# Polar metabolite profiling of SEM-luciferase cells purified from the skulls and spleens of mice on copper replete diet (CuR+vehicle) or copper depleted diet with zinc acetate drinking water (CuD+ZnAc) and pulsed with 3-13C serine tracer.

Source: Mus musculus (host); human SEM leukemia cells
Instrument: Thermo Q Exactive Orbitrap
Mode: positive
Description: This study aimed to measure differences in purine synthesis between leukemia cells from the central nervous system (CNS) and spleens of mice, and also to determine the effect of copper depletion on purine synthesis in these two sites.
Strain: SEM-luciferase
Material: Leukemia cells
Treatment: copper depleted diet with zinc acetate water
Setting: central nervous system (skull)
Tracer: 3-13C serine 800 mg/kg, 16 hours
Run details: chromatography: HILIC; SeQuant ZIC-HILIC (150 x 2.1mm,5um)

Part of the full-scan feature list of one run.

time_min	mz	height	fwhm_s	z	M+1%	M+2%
9.23	293.088	2.4e7	25	1	12	2
9.23	339.054	1.9e7	14	1	10	2
9.23	176.055	5.2e6	23	1	7	-
9.23	349.999	1.6e6	13	-	-	-
9.27	130.158	5.6e6	63	1	11	-
9.27	347.009	1.5e6	14	-	-	-
9.30	325.029	1.5e7	15	1	11	3
9.30	245.107	3.1e6	17	-	-	-
9.32	315.047	4.0e6	14	1	11	-
9.32	175.071	1.9e6	24	-	-	-
9.32	752.040	1.5e6	10	1	24	14
9.32	509.010	1.4e6	16	1	30	19
9.34	136.061	5.9e6	7	-	-	-
9.34	449.993	5.5e6	15	1	20	5
9.34	611.068	1.7e6	14	1	24	-
9.34	184.066	1.7e6	22	-	-	-
9.36	428.011	1.1e8	14	1	16	5
9.36	212.041	4.7e6	13	-	-	-
9.36	641.999	4.7e6	14	1	33	20
9.36	166.070	4.4e6	17	1	7	23
9.36	491.003	4.2e6	16	1	32	16
9.36	855.037	4.0e6	9	1	35	13
9.38	625.081	3.1e6	13	1	20	-
9.38	235.088	1.5e6	26	-	-	-
9.38	260.045	1.4e6	13	1	13	-
9.42	608.054	3.2e7	14	1	21	6
9.42	204.085	1.0e7	13	1	8	-
9.42	630.037	3.3e6	13	1	22	6
9.42	404.987	2.5e6	13	1	10	-
9.42	192.049	1.8e6	16	-	-	-
9.44	138.054	5.0e6	13	1	7	-
9.46	118.086	1.2e7	9	-	-	-
9.46	348.054	9.6e6	16	1	16	-
9.46	130.049	8.6e6	7	-	-	-
9.46	647.424	6.4e6	97	-	-	-
9.46	210.059	1.8e6	16	-	-	-
9.46	191.065	1.6e6	18	-	-	-
9.46	422.013	1.4e6	14	1	19	-
9.48	615.120	2.1e6	11	1	28	-
9.51	569.022	8.4e6	10	1	20	7
9.51	749.076	6.9e6	9	1	26	8
9.53	137.045	8.2e6	6	-	-	-
9.53	231.093	4.3e6	16	1	12	-
9.53	890.098	3.3e6	9	1	25	9
9.53	710.041	3.1e6	10	1	27	13
9.53	165.086	1.7e6	11	-	-	-
9.55	131.117	1.9e6	34	-	-	-
9.61	490.043	2.4e7	13	1	21	6
9.61	349.038	2.0e7	17	1	17	4
9.61	277.130	6.8e6	13	1	16	-
9.61	143.029	5.8e6	18	-	-	-
9.63	142.026	2.0e8	18	1	0	1
9.63	283.036	1.7e8	15	1	6	2
9.63	424.042	6.6e7	14	1	9	3
9.63	706.069	9.9e6	10	1	16	4
9.63	631.058	8.9e6	10	1	26	8
9.63	847.092	4.3e6	9	1	20	-
9.63	772.080	2.7e6	10	1	24	7
9.63	325.078	2.4e6	16	1	15	-
9.63	776.580	2.0e6	8	1	15	-
9.65	104.106	5.8e7	42	-	-	-
9.65	565.050	2.3e7	11	1	12	4
9.65	137.045	1.2e7	15	1	11	2
9.65	305.016	9.0e6	22	-	-	-
9.67	446.021	3.4e6	20	1	11	-
9.69	164.008	9.4e6	31	-	-	-
9.74	104.107	6.5e7	22	-	-	-
9.80	130.158	5.3e6	46	-	-	-
9.82	136.061	3.9e6	42	-	-	-
9.82	648.428	3.1e6	95	-	-	-
9.82	205.033	1.5e6	33	-	-	-
9.88	293.088	7.6e6	45	1	10	-
9.88	465.049	2.6e6	13	1	14	-
9.92	102.127	6.6e6	150	1	7	-
9.92	263.116	1.7e6	14	-	-	-
9.92	112.050	1.5e6	18	-	-	-
9.94	476.063	1.5e6	12	1	17	-
9.97	335.060	6.8e6	13	1	11	3
10.03	338.062	2.1e6	13	1	8	-
10.07	233.109	1.5e6	13	1	10	-
10.13	223.071	3.9e6	15	-	-	-
10.19	447.042	3.2e7	13	1	13	2
10.19	324.045	1.6e7	15	1	10	2
10.19	588.052	2.9e6	14	1	18	5
10.19	112.050	2.9e6	13	1	6	-
10.19	346.025	2.1e6	14	1	11	-
10.20	118.086	1.4e7	71	-	-	-
10.40	287.054	3.5e6	15	1	7	-
10.40	444.354	1.7e6	322	-	-	-
10.47	584.054	1.3e7	14	1	19	6
10.47	589.010	2.2e6	12	1	16	-
10.49	88.112	3.5e6	42	-	-	-
10.49	130.049	2.2e6	5	-	-	-
10.51	404.987	2.2e7	21	1	11	3
10.55	262.043	1.7e6	76	-	-	-
10.57	627.915	4.8e6	16	1	31	18
10.57	737.961	2.6e6	16	1	40	20
10.57	291.120	2.2e6	14	1	12	-
10.57	130.049	2.1e6	60	-	-	-
10.59	348.054	4.8e6	27	1	16	-
10.59	670.956	1.9e6	16	1	31	21
10.61	136.061	5.7e6	10	-	-	-
10.63	507.970	5.7e7	15	1	15	5
10.63	529.938	4.5e7	15	1	28	16
10.63	570.964	2.9e7	16	1	32	16
10.63	422.013	1.3e7	21	1	11	3
10.63	364.048	1.2e7	14	1	15	4
10.63	588.975	1.0e7	15	1	31	17
10.63	546.965	1.8e6	16	1	31	14
10.63	426.966	1.5e6	21	1	13	-
10.65	104.106	1.9e7	22	-	-	-
10.65	551.919	3.4e6	16	1	33	15
10.65	152.056	1.6e6	16	1	12	-
10.69	428.011	7.0e6	20	1	17	5
10.69	177.050	1.7e6	13	-	-	-
10.76	104.106	2.6e7	8	-	-	-
10.76	136.061	6.4e6	90	-	-	-
10.76	74.096	6.1e6	102	-	-	-
10.82	375.095	9.9e6	14	1	16	3
10.94	277.093	2.6e6	12	1	10	-
10.99	242.636	1.9e6	17	2	27	-
10.99	618.040	1.6e6	24	-	-	-
10.99	617.915	1.5e6	30	-	-	-
11.11	404.003	8.9e6	14	1	11	3
11.13	74.096	6.7e6	19	-	-	-
11.21	74.096	6.4e6	8	-	-	-
11.28	238.033	2.4e6	12	1	7	6
11.30	746.065	1.8e6	13	1	30	12
11.32	175.143	2.4e6	19	-	-	-
11.34	74.096	6.5e6	12	-	-	-
11.36	164.066	4.1e6	17	1	5	14
11.36	123.040	3.7e6	16	1	12	13
11.36	195.024	2.0e6	13	1	10	13
11.44	203.148	2.0e7	20	1	9	-
11.44	710.045	2.3e6	43	-	-	-
11.52	613.125	4.1e6	14	1	28	10
11.52	428.059	1.6e6	19	1	15	-
11.57	74.096	6.7e6	10	-	-	-
11.75	709.758	1.8e6	44	-	-	-
11.77	444.006	1.3e7	14	1	16	4
11.77	297.045	6.2e6	14	1	17	14
11.77	256.024	3.3e6	15	1	14	13
11.77	709.901	2.7e6	41	1	7	-
11.77	315.055	2.2e6	14	1	19	13
11.77	710.188	1.9e6	44	-	-	-
11.77	274.033	1.6e6	14	1	15	13
11.79	565.948	1.4e6	13	1	26	15
11.80	547.937	1.1e7	13	1	23	14
11.80	506.911	1.1e7	13	1	23	14
11.80	484.946	1.0e7	13	1	9	3
11.80	501.972	7.5e6	13	1	10	4
11.80	74.096	7.1e6	23	-	-	-
11.80	523.938	3.8e6	13	1	22	10
11.82	524.922	1.6e6	14	-	-	-
11.90	365.030	3.7e6	13	1	14	4
11.90	361.023	1.6e6	19	1	15	-
12.00	340.987	1.6e6	22	-	-	-
12.11	74.096	5.0e6	6	-	-	-
12.17	483.962	5.5e6	13	1	12	3
12.19	505.928	6.1e6	13	1	23	13
12.19	546.953	1.5e6	13	1	24	17
12.23	464.052	7.3e6	12	1	20	6
12.23	306.081	2.4e6	10	1	12	-
12.37	74.096	6.2e6	26	-	-	-
12.39	189.159	2.7e6	24	-	-	-
12.42	424.079	1.6e6	11	1	19	-
12.60	191.138	4.2e6	18	1	8	-
12.60	115.086	1.7e6	18	1	5	-
12.66	116.070	7.0e6	20	1	6	-
12.66	133.097	5.4e6	18	-	-	-
12.79	523.964	4.0e6	16	-	-	-
12.87	545.932	2.8e6	16	1	27	-
12.87	563.944	2.5e6	16	1	29	-
12.87	586.959	1.9e6	16	-	-	-
12.91	74.096	5.5e6	15	-	-	-
13.11	161.128	3.5e6	20	1	8	-
13.11	455.055	2.9e6	13	1	16	4
13.32	148.060	6.5e6	5	1	5	-
13.57	344.042	1.9e7	12	1	14	2
13.57	367.116	5.6e6	10	1	14	2
13.57	665.094	4.6e6	9	1	28	9
13.59	322.063	4.8e7	13	1	13	2
13.59	304.054	4.9e6	13	1	13	2
13.59	360.016	2.9e6	12	1	13	6
13.59	276.062	1.6e6	13	1	14	-
13.63	468.153	1.9e6	10	1	19	-
13.69	74.096	6.4e6	44	-	-	-
13.69	246.175	2.6e6	23	1	15	-
13.71	136.061	2.4e6	40	-	-	-
13.73	130.086	1.8e7	21	1	6	-
13.77	84.080	2.1e6	21	1	6	-
13.79	147.112	5.8e7	21	1	7	1
13.79	714.693	1.6e6	28	-	-	-
13.81	146.165	4.7e6	54	1	7	-
13.81	155.126	3.8e6	20	-	-	-
13.81	188.175	3.2e6	52	1	9	-
13.81	137.103	1.9e6	20	-	-	-
14.29	175.118	9.7e7	26	1	7	-
14.37	185.126	1.8e7	24	-	-	-
14.72	189.134	2.7e6	25	1	7	-
14.86	74.096	5.7e6	21	-	-	-
15.11	74.096	5.8e6	11	-	-	-
15.45	74.096	6.3e6	14	-	-	-
15.84	74.096	6.4e6	26	-	-	-
16.09	338.327	2.0e6	99	1	25	-
16.17	74.096	6.4e6	9	-	-	-
16.31	74.096	6.3e6	9	-	-	-
16.46	74.096	6.6e6	16	-	-	-
16.70	74.096	5.7e6	13	-	-	-
16.92	74.096	5.1e6	8	-	-	-
16.98	74.096	5.1e6	6	-	-	-
17.11	74.096	5.3e6	6	-	-	-
17.23	74.096	5.2e6	7	-	-	-
17.33	74.096	4.7e6	4	-	-	-
17.41	74.096	4.8e6	8	-	-	-
